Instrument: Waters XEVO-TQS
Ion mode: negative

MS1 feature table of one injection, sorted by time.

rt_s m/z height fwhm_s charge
167 61.765 1.8e6 14 -
167 287.246 1.5e6 12 -
167 156.996 1.4e6 35 -
167 132.917 1.4e6 59 -
167 208.547 1.1e6 14 -
167 235.250 1.1e6 45 -
167 94.876 1.1e6 16 -
167 220.266 1.1e6 20 -
167 171.085 9.2e5 10 -
169 233.137 3.9e6 20 -
169 112.808 3.8e6 24 -
169 195.099 2.2e6 41 -
169 156.932 1.9e6 18 -
169 334.630 1.4e6 16 -
169 68.490 1.4e6 14 -
169 386.686 1.3e6 20 -
169 512.563 1.2e6 35 -
171 113.064 3.7e6 14 -
171 113.000 3.6e6 33 -
171 174.671 2.4e6 27 -
171 293.201 2.2e6 37 -
171 292.753 1.9e6 73 -
171 311.066 1.8e6 43 -
171 495.404 1.8e6 14 -
171 195.164 1.4e6 37 -
171 219.690 1.4e6 14 -
171 188.760 1.4e6 18 -
171 173.775 1.4e6 61 -
171 293.393 1.3e6 31 -
171 287.310 1.3e6 39 -
173 232.433 2.4e6 33 -
173 233.585 1.6e6 18 -
173 386.878 1.2e6 12 -
175 263.106 3.7e6 18 -
175 232.625 3.7e6 53 -
175 233.073 3.6e6 27 -
175 262.593 2.4e6 45 -
175 495.084 2.3e6 18 -
175 95.132 1.5e6 31 -
175 273.735 1.1e6 14 -
175 495.340 1.0e6 24 -
179 172.430 3.7e6 20 -
179 293.137 1.9e6 53 -
179 254.717 1.6e6 33 -
179 208.867 1.1e6 27 -
181 112.488 1.9e6 24 -
181 263.490 1.7e6 6 -
181 255.678 1.6e6 41 -
181 337.127 9.6e5 8 -
181 268.869 9.3e5 18 -
184 292.497 2.8e6 22 -
184 244.984 1.9e6 22 -
184 513.203 1.8e6 24 -
184 157.317 1.6e6 14 -
184 68.938 1.5e6 33 -
184 94.876 1.4e6 18 -
184 245.368 1.3e6 49 -
186 155.395 4.0e6 16 -
186 162.760 3.8e6 20 -
186 119.340 3.1e6 8 -
186 513.139 2.4e6 16 -
186 244.728 2.3e6 29 -
186 173.583 2.1e6 20 -
186 68.874 1.8e6 10 -
186 234.994 1.8e6 63 -
186 182.420 1.8e6 18 -
186 217.256 1.7e6 63 -
186 217.192 1.7e6 71 -
186 157.253 1.4e6 16 -
186 286.798 1.2e6 55 -
186 143.164 1.2e6 20 -
186 219.882 1.1e6 22 -
186 386.494 1.1e6 16 -
186 214.247 9.0e5 10 -
188 59.395 4.3e6 14 -
188 232.817 4.0e6 18 -
188 116.715 2.7e6 14 -
188 116.907 2.6e6 16 -
188 173.455 2.4e6 14 -
188 334.758 2.0e6 10 -
188 117.227 1.6e6 61 -
188 219.754 1.3e6 22 -
190 154.563 4.2e6 10 -
190 173.391 4.0e6 18 -
190 174.991 2.9e6 37 -
190 217.064 2.8e6 16 -
190 154.371 2.6e6 12 -
190 512.883 2.4e6 20 -
190 513.459 2.3e6 16 -
190 116.971 2.0e6 24 -
190 513.331 2.0e6 31 -
190 156.740 2.0e6 63 -
190 335.014 1.9e6 63 -
190 173.519 1.7e6 37 -
190 334.694 1.5e6 14 -
190 449.177 1.4e6 22 -
190 156.548 1.2e6 45 -
190 236.979 9.7e5 18 -
192 168.267 5.0e6 10 -
192 233.265 4.6e6 10 -
